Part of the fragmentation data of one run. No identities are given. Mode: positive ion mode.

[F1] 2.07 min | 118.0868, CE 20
118.0859 = 100
118.0926 = 57

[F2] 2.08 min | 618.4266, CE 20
145.1026 = 100
147.1112 = 72
297.2128 = 68
293.1638 = 47
158.1065 = 44
171.1109 = 39
133.1035 = 38
618.4319 = 38
105.0727 = 38
376.2314 = 37
265.1986 = 35
221.1467 = 35
539.3794 = 33
221.1635 = 32
307.2437 = 31
159.1215 = 30
143.0841 = 29
121.0981 = 27

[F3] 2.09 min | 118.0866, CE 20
118.0874 = 100

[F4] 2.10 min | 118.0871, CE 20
111.3649 = 100
103.4770 = 26
118.0885 = 24

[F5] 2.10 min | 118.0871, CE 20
118.0846 = 100
118.0252 = 25

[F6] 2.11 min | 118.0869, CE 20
118.0867 = 100

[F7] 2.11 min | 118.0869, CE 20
118.0901 = 100
118.0792 = 18

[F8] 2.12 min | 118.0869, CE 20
118.0856 = 100
110.0769 = 19

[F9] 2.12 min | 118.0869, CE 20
118.0842 = 100

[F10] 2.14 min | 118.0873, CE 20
118.0884 = 100

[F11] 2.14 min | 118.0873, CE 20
118.0811 = 100
118.0898 = 58
118.1576 = 40

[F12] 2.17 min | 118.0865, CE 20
118.0850 = 100

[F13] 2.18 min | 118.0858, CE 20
118.0909 = 100

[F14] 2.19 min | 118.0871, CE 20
118.0818 = 100

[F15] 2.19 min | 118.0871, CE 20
118.0871 = 100

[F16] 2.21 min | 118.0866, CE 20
118.0787 = 100

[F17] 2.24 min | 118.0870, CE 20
118.0764 = 100

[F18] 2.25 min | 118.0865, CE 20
118.0858 = 100

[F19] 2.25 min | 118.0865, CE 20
118.0868 = 100

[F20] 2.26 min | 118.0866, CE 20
118.0764 = 100

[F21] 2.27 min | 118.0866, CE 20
118.0867 = 100

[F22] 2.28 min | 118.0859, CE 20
118.0834 = 100

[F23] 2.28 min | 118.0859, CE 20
118.0888 = 100

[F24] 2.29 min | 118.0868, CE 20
100.4835 = 100
107.7790 = 95

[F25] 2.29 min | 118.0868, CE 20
118.0853 = 100

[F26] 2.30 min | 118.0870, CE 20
118.0875 = 100
99.9793 = 32

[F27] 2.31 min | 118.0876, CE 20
118.0853 = 100
113.4812 = 71
109.2219 = 51

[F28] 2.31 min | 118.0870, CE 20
118.0835 = 100
99.8867 = 33
102.5539 = 31

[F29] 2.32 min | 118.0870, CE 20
118.0786 = 100

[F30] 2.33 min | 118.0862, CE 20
118.0853 = 100

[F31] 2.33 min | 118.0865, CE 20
118.0923 = 100

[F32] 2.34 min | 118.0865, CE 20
118.0860 = 100

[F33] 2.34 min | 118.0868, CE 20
116.1069 = 100

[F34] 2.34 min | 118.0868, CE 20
118.0908 = 100
118.0804 = 72

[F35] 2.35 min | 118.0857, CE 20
118.0843 = 100
116.3257 = 45

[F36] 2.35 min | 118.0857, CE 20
100.0826 = 100

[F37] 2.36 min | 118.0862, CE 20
118.0910 = 100
117.0800 = 80

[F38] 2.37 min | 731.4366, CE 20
731.4325 = 100
519.2781 = 13
519.3134 = 8
453.2024 = 7
335.2627 = 4
520.3008 = 2
454.2157 = 2
115.9553 = 2
269.1615 = 1
470.9160 = 1
243.0886 = 1
107.0798 = 1
520.3342 = 1
569.3768 = 1
531.1226 = 1
107.0890 = 1
689.4363 = 1
119.0876 = 1

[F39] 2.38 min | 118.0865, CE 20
118.0856 = 100
118.0791 = 66

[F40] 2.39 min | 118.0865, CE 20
118.0823 = 100

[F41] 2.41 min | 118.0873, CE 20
118.0797 = 100

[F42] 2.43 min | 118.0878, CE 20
118.0907 = 100

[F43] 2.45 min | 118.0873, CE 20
118.0857 = 100
118.0977 = 81

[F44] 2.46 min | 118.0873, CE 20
118.0927 = 100

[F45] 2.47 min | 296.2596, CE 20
256.2708 = 100
256.2591 = 58
225.8398 = 56
270.1351 = 53
183.1192 = 45
105.0715 = 40
170.1193 = 40
252.1115 = 39
140.1218 = 37
240.1264 = 34
107.0845 = 32
186.1284 = 29

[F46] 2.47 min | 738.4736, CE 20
541.3900 = 100
281.1686 = 27
542.3940 = 19
531.9689 = 19
335.2679 = 19
131.0889 = 18
281.1518 = 16
207.1408 = 14
281.1838 = 14
336.2674 = 13
542.4164 = 13
107.0846 = 11
147.1190 = 11
335.2455 = 9
171.1141 = 8
702.2366 = 8
548.7987 = 6
468.7594 = 6

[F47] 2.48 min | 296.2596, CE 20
256.2564 = 100
165.0702 = 76
105.0712 = 42
136.0415 = 25
151.1353 = 23
208.9056 = 21
109.1078 = 20
127.0498 = 19
220.2101 = 19
194.0243 = 18
151.1133 = 17
256.2159 = 17
256.2745 = 17

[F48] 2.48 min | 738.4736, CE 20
541.3912 = 100
542.3880 = 33
335.2534 = 23
173.1382 = 20
281.1676 = 20
207.1434 = 13
281.1855 = 8
133.1029 = 8
249.1565 = 7
467.3520 = 7
217.1622 = 6
105.0723 = 6
559.3943 = 6
105.0273 = 5
237.1550 = 5
171.1144 = 5
287.1654 = 5
189.1386 = 4

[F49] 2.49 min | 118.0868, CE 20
118.0909 = 100

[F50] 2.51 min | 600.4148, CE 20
119.0873 = 100
121.1014 = 95
285.1790 = 94
195.1099 = 93
183.1176 = 77
385.2131 = 73
147.1177 = 72
255.1805 = 60
135.1161 = 59
223.1474 = 51
149.0979 = 50
159.1175 = 49
158.9113 = 48
107.0853 = 47
161.1338 = 45
161.0934 = 44
157.0962 = 44
209.1382 = 43

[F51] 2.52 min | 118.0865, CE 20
105.0746 = 100

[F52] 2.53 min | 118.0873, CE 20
118.0806 = 100
118.0890 = 64

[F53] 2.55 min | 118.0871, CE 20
118.0868 = 100

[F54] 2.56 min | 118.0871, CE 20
118.0864 = 100

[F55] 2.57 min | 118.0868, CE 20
118.0878 = 100

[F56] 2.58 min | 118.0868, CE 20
118.0888 = 100

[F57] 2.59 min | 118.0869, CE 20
118.0878 = 100

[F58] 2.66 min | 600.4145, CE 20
159.1195 = 100
215.1392 = 93
119.0867 = 87
181.0972 = 85
145.1001 = 83
157.1026 = 71
233.1500 = 60
121.1019 = 59
167.1062 = 58
107.0852 = 56
175.1272 = 55
133.1000 = 55
125.0956 = 54
255.1699 = 52
171.1237 = 51
253.1476 = 50
195.1165 = 48
223.1051 = 47

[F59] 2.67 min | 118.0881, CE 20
118.0903 = 100

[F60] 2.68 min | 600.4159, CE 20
171.1150 = 100
157.1021 = 98
261.1559 = 97
224.1469 = 94
157.0874 = 90
221.1474 = 78
173.1261 = 77
119.0886 = 70
121.1037 = 69
148.1160 = 66
195.1207 = 61
275.1911 = 57
107.0867 = 56
191.1399 = 56
167.1099 = 55
285.1781 = 53
109.1032 = 53
159.1152 = 52

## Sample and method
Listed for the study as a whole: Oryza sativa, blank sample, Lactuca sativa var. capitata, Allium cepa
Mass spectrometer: Waters Xevo G2 Q-Tof
This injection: organism: Zea mays subsp. Mays; growth med: soil (promix and vermiculite); cultivar: Superior corn; tissue: leaf, stem
Study: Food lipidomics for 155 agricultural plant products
